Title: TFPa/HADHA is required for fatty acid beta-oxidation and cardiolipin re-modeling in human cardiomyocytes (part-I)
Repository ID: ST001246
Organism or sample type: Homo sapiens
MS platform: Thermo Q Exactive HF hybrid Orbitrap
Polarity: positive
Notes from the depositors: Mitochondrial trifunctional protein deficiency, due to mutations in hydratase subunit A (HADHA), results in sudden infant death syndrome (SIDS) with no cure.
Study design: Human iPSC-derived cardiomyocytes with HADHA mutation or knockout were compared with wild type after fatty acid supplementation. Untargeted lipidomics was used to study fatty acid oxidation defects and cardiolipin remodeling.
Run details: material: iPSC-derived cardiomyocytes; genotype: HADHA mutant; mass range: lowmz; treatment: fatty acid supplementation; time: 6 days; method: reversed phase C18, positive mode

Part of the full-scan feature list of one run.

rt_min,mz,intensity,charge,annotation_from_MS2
0.63,436.316,2.6e6,-,
0.63,796.569,2.2e6,1,
0.66,344.279,2.5e6,1,
0.66,460.269,2.1e6,1,C26H38NO6+
0.67,149.023,2.9e6,-,C8H5O3+
0.68,407.301,1.9e6,1,
0.70,341.280,3.0e7,1,CUDA (internal standard); C19H36N2O3 [M+H]+
0.73,370.295,6.0e6,1,CAR 14:1; C21H39NO4 [M+H]+
0.74,278.248,1.4e7,1,C18H32NO+
0.74,392.254,5.8e6,1,C21H34N3O4+
0.74,341.316,5.3e6,1,
0.74,318.240,3.4e6,1,
0.74,409.281,2.6e6,1,
0.74,479.359,2.5e6,1,
0.74,149.023,3.3e6,-,C8H5O3+
0.88,149.023,2.8e6,-,C8H5O3+
0.94,286.274,1.3e7,1,
0.94,372.311,4.1e6,1,
0.94,268.263,3.8e6,1,
0.94,308.256,3.5e6,1,
0.95,141.000,2.2e6,-,
0.97,280.263,5.8e6,1,
0.97,130.159,5.5e6,1,C8H20N+
0.97,343.332,2.7e6,1,
0.97,416.337,2.7e6,1,CAR 16:0;O; C23H45NO5 [M+H]+
0.98,267.185,1.3e7,1,C18H23N2+
1.01,149.023,3.2e6,-,C8H5O3+
1.01,163.133,2.6e6,-,
1.04,296.258,3.3e6,1,C18H34NO2+
1.08,398.326,6.1e6,1,CAR 16:1; C23H43NO4 [M+H]+
1.08,163.133,2.3e6,-,
1.11,442.352,3.5e6,1,CAR 18:1;O; C25H47NO5 [M+H]+
1.11,296.258,2.4e6,1,C18H34NO2+
1.12,269.201,1.4e7,1,6PPD; C18H24N2 [M+H]+
1.12,268.194,2.7e6,-,
1.17,300.290,3.1e6,1,
1.19,448.342,2.7e6,1,CAR 20:4; C27H45NO4 [M+H]+
1.21,424.342,9.1e6,1,C25H46NO4+
1.22,466.293,9.4e6,1,LPE 17:1; C22H44NO7P [M+H]+
1.26,298.274,1.9e6,1,C18H36NO2+
1.32,149.023,3.6e6,-,C8H5O3+
1.32,141.000,2.1e6,1,
1.34,149.023,3.4e6,-,C8H5O3+
1.35,496.340,8.9e6,1,LPC 16:0; C24H50NO7P [M+H]+
1.43,149.023,3.7e6,-,C8H5O3+
1.44,163.133,2.5e6,-,
1.45,400.342,2.9e7,1,CAR 16:0; C23H45NO4 [M+H]+
1.47,375.322,2.2e6,1,C20H43N2O4+
1.48,141.000,2.1e6,-,
1.52,149.023,4.2e6,-,C8H5O3+
1.53,510.355,4.0e6,1,
1.55,149.023,4.2e6,-,C8H5O3+
1.55,163.133,2.5e6,-,
1.55,450.358,1.9e6,1,C27H48NO4+
1.56,256.300,2.0e6,1,C17H38N+
1.60,426.358,3.1e7,1,CAR 18:1; C25H47NO4 [M+H]+
1.63,149.023,4.5e6,-,C8H5O3+
1.63,163.133,2.5e6,-,
1.68,510.355,5.1e7,1,
1.68,532.337,4.1e6,1,
1.70,149.023,4.2e6,-,C8H5O3+
1.70,174.128,5.4e6,1,2;2;4-Trimethyl-1;2-dihydroquinoline; C12H15N [M+H]+
1.75,149.023,4.4e6,-,C8H5O3+
1.81,149.023,4.5e6,-,C8H5O3+
1.86,325.321,1.0e7,1,
1.87,280.263,1.4e8,1,C18H34NO+
1.87,302.245,1.3e7,1,
1.87,559.520,1.2e7,1,C36H67N2O2+
1.87,263.237,7.5e6,1,C18H31O+
1.87,149.023,5.3e6,-,C8H5O3+
2.00,163.133,2.5e6,-,
2.02,149.023,6.7e6,-,C8H5O3+
2.02,301.141,4.7e6,-,
2.02,324.217,4.1e6,1,C18H30NO4+
2.08,524.371,5.4e6,1,LPC 18:0; C26H54NO7P [M+H]+
2.18,428.373,1.0e7,1,
2.24,163.133,2.7e6,-,
2.25,256.263,4.8e7,1,C16H34NO+
2.25,511.520,7.3e6,1,
2.25,278.245,2.2e6,1,
2.38,141.000,2.3e6,-,
2.43,327.337,4.0e6,1,
2.45,282.279,5.1e8,1,C18H36NO+
2.45,563.551,1.6e8,1,C36H71N2O2+
2.45,149.023,6.9e6,-,C8H5O3+
2.45,265.252,5.0e6,1,C18H33O+
2.46,304.261,2.6e7,1,
2.55,149.023,6.5e6,-,C8H5O3+
2.65,149.023,7.7e6,-,C8H5O3+
2.67,163.133,2.6e6,-,
2.68,141.000,2.3e6,-,
2.78,228.196,8.2e6,1,C13H26NO2+
2.78,431.384,5.4e6,1,
2.78,408.308,4.1e6,1,
2.78,226.180,2.9e6,1,C13H24NO2+
2.78,270.243,1.9e6,1,C16H32NO2+
2.83,149.023,7.9e6,-,C8H5O3+
2.93,228.196,8.9e6,1,C13H26NO2+
2.93,431.384,5.5e6,1,
2.94,408.308,4.1e6,1,
